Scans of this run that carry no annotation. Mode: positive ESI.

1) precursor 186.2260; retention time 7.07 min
strong (>30%): 130.158
medium (5-30%): 128.139 131.161 186.224

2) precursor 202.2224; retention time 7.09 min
strong (>30%): 100.110 142.161
medium (5-30%): 101.065 101.117 105.066 146.149
weak (<5%): 74.991

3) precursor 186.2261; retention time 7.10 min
strong (>30%): 130.158 186.224
medium (5-30%): 131.158
weak (<5%): 128.144

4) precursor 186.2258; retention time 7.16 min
strong (>30%): 130.158
medium (5-30%): 128.141 131.160 186.222

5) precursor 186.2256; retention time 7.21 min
strong (>30%): 130.158
medium (5-30%): 128.144 131.164 186.223

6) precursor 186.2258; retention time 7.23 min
strong (>30%): 130.158
medium (5-30%): 128.140 131.162

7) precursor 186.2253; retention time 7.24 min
strong (>30%): 130.158
medium (5-30%): 128.139 131.161 186.224

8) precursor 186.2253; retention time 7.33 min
strong (>30%): 130.156 186.221
medium (5-30%): 131.164
weak (<5%): 128.131

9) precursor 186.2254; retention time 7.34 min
strong (>30%): 130.159
medium (5-30%): 128.141 131.156
weak (<5%): 99.055 100.108 118.958 125.957 132.160 134.956 159.978

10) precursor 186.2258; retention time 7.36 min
strong (>30%): 130.160 186.223
medium (5-30%): 131.163
weak (<5%): 89.043 99.060 128.116 163.113

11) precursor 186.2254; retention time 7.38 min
strong (>30%): 130.156
medium (5-30%): 128.144 131.159 186.224
weak (<5%): 83.946 112.108 117.063 127.086

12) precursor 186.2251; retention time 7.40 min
strong (>30%): 130.158
medium (5-30%): 99.060 115.068 128.140 131.167
weak (<5%): 100.108 112.093 125.950 132.158

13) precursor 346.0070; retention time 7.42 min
strong (>30%): 97.071 112.097 258.030 302.022
medium (5-30%): 96.085 99.085 101.960 111.082 113.097 116.983 142.976 304.026 327.262 344.035

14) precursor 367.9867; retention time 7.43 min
strong (>30%): 264.988 280.007 324.007
medium (5-30%): 252.984 303.165 305.174 322.012 330.088 336.023 337.714 351.093
weak (<5%): 265.097 314.062 324.709

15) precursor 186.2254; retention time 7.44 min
strong (>30%): 130.157
medium (5-30%): 99.060 127.093 128.143 131.158
weak (<5%): 118.960 137.980

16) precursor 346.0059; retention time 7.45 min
strong (>30%): 112.097 302.021
medium (5-30%): 97.071 98.083 99.985 111.092 113.961 114.965 128.987 258.022 292.174 300.022 303.015 329.933

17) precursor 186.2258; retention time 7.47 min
strong (>30%): 130.159 186.223
medium (5-30%): 99.059 116.965 128.138 131.157 136.944

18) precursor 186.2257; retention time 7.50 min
strong (>30%): 130.156
medium (5-30%): 99.056 118.961 128.142
weak (<5%): 100.043 116.983 131.161 134.168

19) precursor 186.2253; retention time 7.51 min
strong (>30%): 130.156
medium (5-30%): 128.143 131.158
weak (<5%): 105.042 136.949

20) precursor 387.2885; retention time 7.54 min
strong (>30%): 97.055 98.071 101.048 105.073 108.081 109.062 121.104 135.111 271.208 272.209 289.983 316.201 320.239 369.013

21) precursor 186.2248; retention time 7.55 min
strong (>30%): 130.156
medium (5-30%): 131.161 145.103
weak (<5%): 128.138 129.148 132.977 163.109

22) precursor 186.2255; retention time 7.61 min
strong (>30%): 130.159
medium (5-30%): 97.052 100.056 117.983 131.163
weak (<5%): 89.933 118.967 129.892

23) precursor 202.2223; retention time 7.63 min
strong (>30%): 100.110
medium (5-30%): 101.117 142.153 143.157
weak (<5%): 100.001

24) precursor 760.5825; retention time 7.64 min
strong (>30%): 760.587
medium (5-30%): 104.104 124.992 184.070 304.978 360.162 494.077 522.027 585.814 609.889 612.879 652.510 705.824 757.810

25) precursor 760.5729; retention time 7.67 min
strong (>30%): 146.087 185.074 301.027 315.083 324.010 362.240 443.188 571.194 580.924 581.453 631.290 670.036 694.982 758.542

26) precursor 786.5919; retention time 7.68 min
strong (>30%): 113.984 184.070 286.970 356.024 430.028 455.004 472.947 647.012 649.016 675.063 687.425 687.883 697.805 772.488

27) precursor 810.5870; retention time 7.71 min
strong (>30%): 105.104 264.991 331.014 810.599
medium (5-30%): 350.195 355.366 551.471 559.884 584.826 666.092 681.824 712.992 714.022 794.732

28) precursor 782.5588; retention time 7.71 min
strong (>30%): 782.559
medium (5-30%): 181.054 349.024 428.946 439.070 461.177 550.201 574.859 578.083 624.878 656.127 659.033 671.073 691.051

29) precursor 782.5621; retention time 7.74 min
strong (>30%): 184.076 782.558
medium (5-30%): 125.007 293.995 302.039 342.336 388.094 441.185 497.003 521.899 597.031 607.518 618.207 687.001

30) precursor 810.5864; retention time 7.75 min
strong (>30%): 124.997 184.066 184.135 354.910 368.999 389.965 479.828 509.245 511.837 575.911 663.895 690.923 700.245 743.084

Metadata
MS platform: micrOTOF-Q II
Run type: blank
Project: Study on the metabolomics and lipidomics approach of cells infected by SARS-CoV-2 virus
Repository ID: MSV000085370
